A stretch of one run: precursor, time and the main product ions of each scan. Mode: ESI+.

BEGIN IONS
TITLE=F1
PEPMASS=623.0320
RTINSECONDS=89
331.9426 8
393.9640 15
413.9687 12
415.9666 11
455.9826 16
475.9881 18
477.9850 29
540.0031 73
558.0129 27
623.0314 100
END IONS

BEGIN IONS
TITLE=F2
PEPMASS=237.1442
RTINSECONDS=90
108.0538 13
123.0657 11
136.0512 22
137.0841 13
175.1034 20
177.1190 83
203.1008 10
205.1155 33
235.1289 100
237.1434 33
END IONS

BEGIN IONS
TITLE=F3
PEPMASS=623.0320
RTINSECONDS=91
331.9425 9
393.9624 15
413.9695 10
415.9689 11
455.9831 18
475.9896 19
477.9851 36
540.0032 93
558.0144 27
623.0313 100
END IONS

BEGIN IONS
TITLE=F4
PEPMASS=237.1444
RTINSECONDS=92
108.0537 11
123.0670 8
136.0516 24
137.0837 13
175.1029 11
177.1185 100
178.1221 11
205.1161 31
235.1289 57
237.1445 25
END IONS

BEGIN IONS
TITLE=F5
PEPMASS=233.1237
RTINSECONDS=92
70.0332 100
136.0533 17
137.0865 14
147.0696 23
148.0778 16
175.1035 59
177.1185 64
179.0638 14
203.1006 54
205.1153 16
END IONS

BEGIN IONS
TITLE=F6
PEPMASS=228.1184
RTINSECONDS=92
70.0336 33
95.0327 6
97.0365 7
127.0225 6
139.0155 7
182.0732 5
196.0895 100
197.0964 6
226.1105 12
228.1173 12
END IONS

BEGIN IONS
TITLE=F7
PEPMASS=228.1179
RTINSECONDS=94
70.0340 28
110.0329 8
127.0254 6
139.0156 8
166.1019 5
186.0817 5
196.0895 100
197.0954 8
226.1068 6
228.1191 14
END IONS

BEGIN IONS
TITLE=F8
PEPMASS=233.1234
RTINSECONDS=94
70.0335 52
108.0540 14
135.0648 13
136.0519 31
143.0629 13
158.0746 22
175.1037 54
177.1186 100
203.1003 41
205.1145 32
END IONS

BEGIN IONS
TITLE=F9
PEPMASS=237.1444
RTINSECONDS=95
108.0538 15
123.0661 7
134.0720 8
136.0515 33
137.0842 16
177.1184 100
178.1214 8
205.1150 40
235.1284 28
237.1435 26
END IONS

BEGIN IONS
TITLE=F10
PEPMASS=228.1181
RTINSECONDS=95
70.0333 34
95.0320 6
97.0361 8
110.0347 6
127.0250 9
156.0591 5
167.0568 5
196.0895 100
197.0922 6
228.1196 11
END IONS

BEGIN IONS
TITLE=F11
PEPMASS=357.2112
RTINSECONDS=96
70.0331 69
84.9988 53
112.0592 36
114.0783 28
136.0879 50
145.0265 39
150.0797 83
178.1044 20
237.1567 100
247.1059 20
END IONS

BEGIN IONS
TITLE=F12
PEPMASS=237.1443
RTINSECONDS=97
108.0542 14
123.0660 7
136.0517 35
137.0831 11
175.1023 7
177.1184 100
178.1212 11
205.1153 38
235.1283 23
237.1442 23
END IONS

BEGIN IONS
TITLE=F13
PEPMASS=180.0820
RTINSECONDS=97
91.0248 8
103.0268 61
118.0380 8
119.0472 9
120.0554 100
121.0418 8
121.0566 10
136.0495 6
150.0679 5
178.0665 13
END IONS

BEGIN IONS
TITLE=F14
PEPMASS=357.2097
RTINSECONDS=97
70.0324 49
84.9982 43
109.0018 23
112.0607 37
127.0135 18
145.0262 28
150.0796 84
178.1077 17
237.1552 100
247.1049 26
END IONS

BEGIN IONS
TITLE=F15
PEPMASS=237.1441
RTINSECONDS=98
94.0367 6
108.0535 11
123.0658 9
136.0519 31
137.0827 10
177.1185 100
178.1225 9
205.1150 29
235.1289 13
237.1437 22
END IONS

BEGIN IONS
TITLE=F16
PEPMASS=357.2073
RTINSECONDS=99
70.0331 20
84.9988 32
112.0616 33
136.0871 22
145.0268 27
150.0802 90
220.1296 15
237.1568 78
247.1069 16
357.2052 100
END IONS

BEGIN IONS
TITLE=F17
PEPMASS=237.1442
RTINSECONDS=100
94.0362 8
108.0537 10
123.0670 6
136.0518 26
137.0836 13
177.1186 100
178.1227 11
205.1153 34
235.1282 11
237.1444 21
END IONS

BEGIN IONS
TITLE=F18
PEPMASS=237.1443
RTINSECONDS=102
108.0536 11
123.0659 7
134.0724 7
136.0517 29
137.0837 11
177.1188 100
178.1229 7
205.1150 36
235.1287 10
237.1440 24
END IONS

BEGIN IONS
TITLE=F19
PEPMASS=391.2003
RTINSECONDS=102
116.0448 15
128.0820 10
164.0851 11
212.1108 18
230.1238 100
231.1258 20
248.1342 9
307.1548 42
355.1768 31
356.1808 9
END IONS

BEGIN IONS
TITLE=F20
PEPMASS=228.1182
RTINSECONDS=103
70.0332 30
94.9958 5
95.0321 5
110.0333 5
122.0348 3
127.0254 12
167.0602 3
196.0897 100
197.0935 8
228.1166 9
END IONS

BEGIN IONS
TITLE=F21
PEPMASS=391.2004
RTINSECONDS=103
86.0676 6
116.0460 6
164.0862 11
194.0964 5
212.1124 17
229.1377 5
230.1233 100
231.1249 13
307.1527 36
355.1779 25
END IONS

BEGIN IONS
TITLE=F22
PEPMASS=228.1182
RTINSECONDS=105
70.0333 31
94.9950 8
95.0315 9
110.0332 3
127.0258 9
136.0639 3
167.0585 2
196.0892 100
197.0934 5
228.1187 11
END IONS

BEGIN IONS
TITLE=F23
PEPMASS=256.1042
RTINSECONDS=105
84.0516 12
124.0147 12
132.0571 12
136.0167 17
170.0750 19
192.0822 52
208.0936 14
209.1023 37
238.0915 49
254.1020 100
END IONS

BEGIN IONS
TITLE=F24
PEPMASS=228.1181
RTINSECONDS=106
70.0336 30
94.9955 10
95.0319 8
100.0109 3
110.0337 5
127.0254 11
154.0643 2
196.0896 100
197.0920 7
228.1178 11
END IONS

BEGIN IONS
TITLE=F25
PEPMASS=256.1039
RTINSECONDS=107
136.0508 10
150.0330 12
164.0512 10
176.0512 8
178.0658 16
192.0826 27
208.0928 15
209.1022 23
238.0905 30
254.1038 100
END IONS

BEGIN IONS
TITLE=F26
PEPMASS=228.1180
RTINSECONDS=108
70.0332 27
94.9959 7
95.0321 7
110.0340 5
127.0256 10
154.0641 3
164.0596 3
196.0892 100
197.0922 6
228.1180 10
END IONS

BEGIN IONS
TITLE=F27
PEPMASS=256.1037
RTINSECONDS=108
136.0157 18
164.0492 13
170.0758 13
178.0667 17
192.0827 15
208.0930 15
209.1017 37
236.0933 13
238.0902 39
254.1023 100
END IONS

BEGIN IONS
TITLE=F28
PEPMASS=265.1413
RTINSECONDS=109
103.0250 11
116.0437 11
120.0548 100
150.0780 12
166.0663 10
189.0436 10
208.0896 16
222.0857 81
223.0892 15
265.1453 11
END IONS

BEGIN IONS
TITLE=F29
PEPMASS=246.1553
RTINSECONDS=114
69.0383 3
84.0142 3
84.0503 6
84.9987 100
86.0011 4
86.0669 40
144.0802 12
187.0760 13
232.0697 3
246.1540 8
END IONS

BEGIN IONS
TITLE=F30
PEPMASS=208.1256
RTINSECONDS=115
70.0332 80
91.0239 14
115.0281 11
123.0690 11
134.0721 15
162.1079 19
176.0985 100
177.1024 12
190.1035 23
208.1249 36
END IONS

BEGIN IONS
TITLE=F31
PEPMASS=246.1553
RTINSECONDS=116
69.0391 5
84.0534 2
84.9985 100
86.0028 4
86.0668 39
110.0465 3
144.0778 6
187.0738 11
232.0704 3
246.1521 6
END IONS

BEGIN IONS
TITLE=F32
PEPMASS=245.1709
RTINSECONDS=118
84.9985 78
86.0672 100
144.0793 8
176.0522 8
187.0582 22
215.0579 11
215.0891 8
228.0626 7
243.0855 9
243.1452 10
END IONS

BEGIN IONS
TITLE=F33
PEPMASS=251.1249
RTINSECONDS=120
136.0514 24
138.0299 35
146.0743 24
181.0416 100
191.1353 43
208.0936 27
209.1022 71
219.1308 24
236.0918 30
251.1257 31
END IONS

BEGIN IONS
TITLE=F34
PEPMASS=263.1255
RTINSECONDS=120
70.0328 10
103.0271 19
116.0449 27
120.0558 100
177.0460 14
229.0808 11
245.0768 12
246.0860 28
247.0893 7
261.1094 25
END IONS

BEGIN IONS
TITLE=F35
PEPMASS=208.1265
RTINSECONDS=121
70.0334 60
91.0264 7
94.0386 6
107.0337 10
115.0285 7
134.0730 10
136.0611 7
176.0982 100
177.1012 7
208.1256 34
END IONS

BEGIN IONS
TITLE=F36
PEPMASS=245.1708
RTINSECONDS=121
84.9988 33
86.0664 100
102.0648 20
187.0605 31
215.0618 27
215.0897 17
228.0594 15
232.0662 23
243.0865 20
243.1450 13
END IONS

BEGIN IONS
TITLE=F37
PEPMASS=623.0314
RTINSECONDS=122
393.9651 20
413.9700 11
415.9665 14
455.9827 17
475.9904 21
477.9853 41
540.0050 98
541.0084 13
558.0136 31
623.0327 100
END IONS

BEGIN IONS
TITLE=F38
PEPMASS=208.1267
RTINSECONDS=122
70.0334 76
91.0248 5
94.0366 9
95.0318 7
115.0275 9
134.0719 13
136.0627 16
176.0980 100
177.0997 11
208.1271 42
END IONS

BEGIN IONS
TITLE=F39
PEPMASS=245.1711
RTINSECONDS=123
84.9984 21
86.0667 100
176.0475 15
180.0599 15
187.0637 52
215.0628 31
215.0906 18
228.0605 23
232.0684 49
243.0882 43
END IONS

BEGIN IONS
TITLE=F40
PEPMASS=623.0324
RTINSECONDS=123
393.9629 16
413.9689 11
415.9661 11
455.9823 14
475.9892 19
477.9839 33
540.0046 96
541.0070 12
558.0150 33
623.0314 100
END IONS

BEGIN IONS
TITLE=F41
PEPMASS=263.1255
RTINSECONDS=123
103.0271 17
116.0446 28
120.0554 100
174.0742 9
177.0446 14
229.0807 19
245.0743 9
246.0862 48
261.1088 31
261.1467 12
END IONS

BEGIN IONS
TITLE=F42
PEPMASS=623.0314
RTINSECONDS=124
331.9448 9
393.9652 19
413.9690 12
415.9662 10
455.9811 15
475.9906 22
477.9845 33
540.0042 86
558.0145 27
623.0320 100
END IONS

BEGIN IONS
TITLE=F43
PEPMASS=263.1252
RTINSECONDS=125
70.0325 7
103.0267 12
116.0449 14
120.0550 100
177.0466 10
229.0814 6
245.0776 7
246.0849 28
261.1096 18
261.1439 9
END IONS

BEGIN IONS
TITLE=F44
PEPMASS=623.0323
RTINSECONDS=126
393.9639 19
413.9732 12
415.9680 9
455.9821 16
475.9911 17
477.9849 33
540.0036 83
541.0080 9
558.0140 30
623.0313 100
END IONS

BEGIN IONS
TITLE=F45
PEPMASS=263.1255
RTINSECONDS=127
72.0496 6
103.0263 13
116.0454 18
120.0553 100
147.0694 5
177.0472 7
201.0849 5
246.0853 8
261.1093 5
261.1460 5
END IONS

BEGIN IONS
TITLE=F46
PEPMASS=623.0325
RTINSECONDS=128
331.9438 10
393.9632 21
413.9707 11
415.9665 10
455.9815 18
475.9893 19
477.9861 31
540.0040 85
558.0150 26
623.0318 100
END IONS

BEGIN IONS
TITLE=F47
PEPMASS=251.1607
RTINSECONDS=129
105.0430 20
108.0536 18
136.0520 61
152.0490 19
191.1357 100
208.1129 29
209.1014 26
219.1319 50
234.0974 12
251.1599 43
END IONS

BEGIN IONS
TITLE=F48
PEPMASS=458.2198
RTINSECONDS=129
87.0258 25
112.0124 40
129.0772 22
130.0251 23
141.0785 29
169.0767 48
184.0517 23
197.1105 28
226.0669 100
244.0781 43
END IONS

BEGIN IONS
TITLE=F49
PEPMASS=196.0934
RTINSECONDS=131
115.0287 1
128.0368 2
141.0464 10
154.0436 3
155.0380 2
167.0516 6
168.0599 21
169.0653 2
194.0776 2
196.0935 100
END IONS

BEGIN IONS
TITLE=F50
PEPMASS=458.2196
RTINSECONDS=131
86.0662 22
87.0255 27
112.0127 53
116.0436 33
130.0253 20
169.0761 22
184.0517 17
186.1053 22
226.0652 100
244.0776 34
END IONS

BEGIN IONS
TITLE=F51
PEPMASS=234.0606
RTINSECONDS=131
110.0330 11
123.0668 42
149.0844 8
174.0343 31
175.0408 14
177.1180 53
192.0472 8
203.0994 9
205.1142 28
234.0598 100
END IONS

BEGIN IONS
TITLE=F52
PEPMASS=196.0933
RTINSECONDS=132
128.0367 2
141.0462 8
153.0355 1
154.0423 2
155.0399 2
167.0522 7
168.0598 19
169.0653 3
194.0775 2
196.0934 100
END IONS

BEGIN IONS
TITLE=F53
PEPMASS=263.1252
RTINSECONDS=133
70.0332 5
72.0491 5
103.0265 12
116.0451 21
120.0550 100
121.0587 8
166.0646 4
201.0830 8
229.0805 5
261.1126 5
END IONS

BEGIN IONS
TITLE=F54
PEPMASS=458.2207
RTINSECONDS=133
86.0676 16
87.0257 27
112.0131 46
116.0449 14
130.0248 19
184.0530 26
226.0656 100
227.0686 15
244.0777 41
315.1524 16
END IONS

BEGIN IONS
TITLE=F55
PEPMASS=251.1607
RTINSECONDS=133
105.0422 9
108.0534 20
136.0519 63
152.0480 16
191.1354 100
192.1404 10
208.1150 14
219.1320 53
249.1447 15
251.1597 18
END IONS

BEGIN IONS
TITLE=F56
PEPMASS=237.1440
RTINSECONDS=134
94.0364 7
96.0527 5
122.0344 6
123.0667 10
124.0506 5
136.0517 4
177.1185 100
178.1217 10
205.1154 37
237.1436 17
END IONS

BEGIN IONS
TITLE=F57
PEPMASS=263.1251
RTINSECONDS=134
70.0339 5
93.0414 3
103.0265 13
110.0439 3
116.0442 19
120.0554 100
121.0574 7
201.0841 13
229.0795 7
261.1081 3
END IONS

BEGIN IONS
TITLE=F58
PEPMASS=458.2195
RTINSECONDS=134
87.0255 16
112.0127 55
116.0448 12
129.0768 12
130.0244 17
184.0530 24
186.1041 16
226.0660 100
227.0700 12
244.0764 35
END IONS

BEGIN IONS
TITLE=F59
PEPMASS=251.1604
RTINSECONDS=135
84.0503 8
108.0534 24
136.0514 55
152.0489 9
191.1355 100
192.1376 14
208.1151 13
219.1320 45
249.1457 20
251.1596 16
END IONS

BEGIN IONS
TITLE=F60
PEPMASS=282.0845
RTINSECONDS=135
110.0449 47
120.0551 100
162.0343 73
176.0515 74
207.0349 63
221.0492 38
221.1122 92
222.0597 80
222.1118 43
238.0717 98
END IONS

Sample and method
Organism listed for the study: Several mushrooms species
MS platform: impact HD
Study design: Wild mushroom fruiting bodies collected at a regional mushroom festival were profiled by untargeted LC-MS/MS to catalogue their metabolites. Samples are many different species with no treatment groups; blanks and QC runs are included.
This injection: material: mushroom fruiting body tissue; setting: wild collected, mushroom festival, rural; extract: methanol
Study: Mount Pisgah Mushrooms 2019 Samples
Repository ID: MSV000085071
